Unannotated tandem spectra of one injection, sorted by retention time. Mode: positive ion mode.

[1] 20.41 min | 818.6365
184.018 12
677.738 5
759.550 24
760.560 100

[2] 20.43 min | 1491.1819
731.494 55
732.508 46
746.611 5
760.474 84
761.465 72
774.449 9
775.566 6
943.511 85
944.517 100

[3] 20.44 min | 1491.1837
730.777 4
731.580 59
760.529 93
774.541 10
943.011 10
943.612 100

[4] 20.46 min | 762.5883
184.035 100
185.035 29
186.023 11

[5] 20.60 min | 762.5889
183.966 100
184.981 26
185.993 11

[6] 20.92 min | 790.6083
125.000 4
184.073 100
185.077 39
186.078 40
187.081 9

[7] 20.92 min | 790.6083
184.005 100
185.035 43
186.022 40
187.002 10
649.489 13
747.520 14

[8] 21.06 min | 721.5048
133.179 4
165.092 4
167.007 4
184.073 100
185.077 13
204.834 4
248.268 5
271.221 4
280.299 29
281.303 9
293.076 6
386.734 5
398.092 5
532.154 4

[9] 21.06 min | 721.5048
184.002 100
185.027 5
246.269 10
280.265 57
281.302 17
282.287 6
333.066 4
385.158 4
434.088 6
437.341 7
461.536 6
478.216 6
545.441 5
574.301 4
575.633 5
578.646 5
580.515 6
590.305 6
596.470 23
597.480 26
662.517 8
663.954 8
702.232 14
703.444 13
704.380 9

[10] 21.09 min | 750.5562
146.982 15
184.073 100
185.077 22
186.078 8
626.521 6

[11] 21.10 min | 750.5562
183.981 64
184.992 10
361.290 9
364.168 17
387.148 10
390.261 39
392.328 9
609.512 5
625.482 51
626.453 100
663.328 13
706.538 4
707.460 8
732.488 10

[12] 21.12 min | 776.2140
184.036 100
185.028 23
237.078 21
238.080 5
239.120 7
385.220 12
387.257 8
390.333 17
392.278 34
505.173 6
651.488 4
732.532 6
758.471 9

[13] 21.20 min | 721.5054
184.073 100
185.077 23
186.078 15

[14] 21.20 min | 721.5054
184.023 100
185.001 31
185.953 12
479.357 4
480.352 7
481.321 6
575.523 4
596.652 6
597.525 11

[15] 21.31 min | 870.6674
811.541 13
812.576 100

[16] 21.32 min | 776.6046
183.960 100
184.954 24
185.951 7
392.201 6
651.456 31
652.446 58

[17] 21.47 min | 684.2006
147.066 9
149.045 29
207.032 10
221.084 46
223.064 7
225.043 27
239.095 13
266.999 10
281.051 19
285.010 17
299.062 13
341.018 100
355.070 67
359.029 67
400.984 18
418.995 5
429.089 42
475.003 8

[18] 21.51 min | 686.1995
341.038 8
342.104 6
343.021 10
355.094 12
356.090 8
357.080 17
429.049 47
430.094 35
431.084 100

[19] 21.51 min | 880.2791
163.060 4
223.063 4
237.079 100
238.079 25
239.075 23
311.097 6

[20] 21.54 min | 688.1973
342.078 6
342.927 15
343.978 8
344.958 8
354.999 7
356.003 8
356.971 23
357.958 8
358.989 15
360.952 4
428.984 16
430.007 23
431.011 100
432.001 60
432.966 88

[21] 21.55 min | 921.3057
419.703 7
476.276 15
490.459 12
511.542 31
516.376 14
709.454 10
737.414 11
768.613 7
781.519 16
788.793 7
834.462 8
835.691 100
836.748 85
857.601 24
860.798 16
861.454 44
862.657 44
877.654 9
890.805 23
894.033 14
903.559 32

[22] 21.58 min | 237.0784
73.088 5
97.078 5
103.979 100
109.072 23
113.059 8
137.087 19
153.086 7
155.083 8
157.167 12
171.220 13
173.161 5
175.169 8
177.185 11
179.091 17
195.089 7
206.976 16
218.134 12
219.090 68

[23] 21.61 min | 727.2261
190.993 5
295.301 34
306.204 25
355.361 47
364.166 19
371.223 35
390.353 64
391.340 26
391.960 30
393.374 29
400.982 80
403.344 38
407.245 11
409.490 25
417.910 29
430.167 22
445.255 20
470.255 21
517.025 47
536.603 22
586.516 23
587.801 11
597.593 24
629.563 15
667.470 38
668.463 12
683.625 26
692.651 64
698.556 51
708.923 100
709.545 60
710.463 22

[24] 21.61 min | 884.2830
163.061 6
223.064 8
237.079 100
238.080 55
239.076 93
240.078 28
241.071 15
313.096 6
437.787 6
604.163 5
869.216 7

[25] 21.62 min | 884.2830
237.072 7
238.071 5
239.060 8
834.311 19
835.187 100

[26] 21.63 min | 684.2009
147.066 9
149.045 27
207.032 10
221.085 43
223.064 7
225.043 26
239.095 13
266.999 8
281.051 17
285.010 16
295.103 4
299.062 11
341.018 100
355.070 70
359.029 66
400.985 16
418.995 4
429.089 41
475.003 8

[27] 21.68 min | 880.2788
163.060 6
223.064 5
237.079 100
238.080 27
239.076 21
311.098 6

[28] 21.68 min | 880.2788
237.137 14
238.069 5
830.505 22
831.160 100

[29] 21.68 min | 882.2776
163.060 7
223.065 5
237.079 100
238.080 43
239.076 56
240.077 11
241.072 5
313.095 6

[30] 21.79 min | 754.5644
361.174 15
362.192 27
363.170 17
392.233 64
393.202 100
394.191 55
613.465 4
735.513 5
736.469 35

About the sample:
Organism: Homo sapiens
Instrument: LTQ Velos ETD
Method: LC-MS/MS lipidomics positive mode
Material: blood plasma
Clinical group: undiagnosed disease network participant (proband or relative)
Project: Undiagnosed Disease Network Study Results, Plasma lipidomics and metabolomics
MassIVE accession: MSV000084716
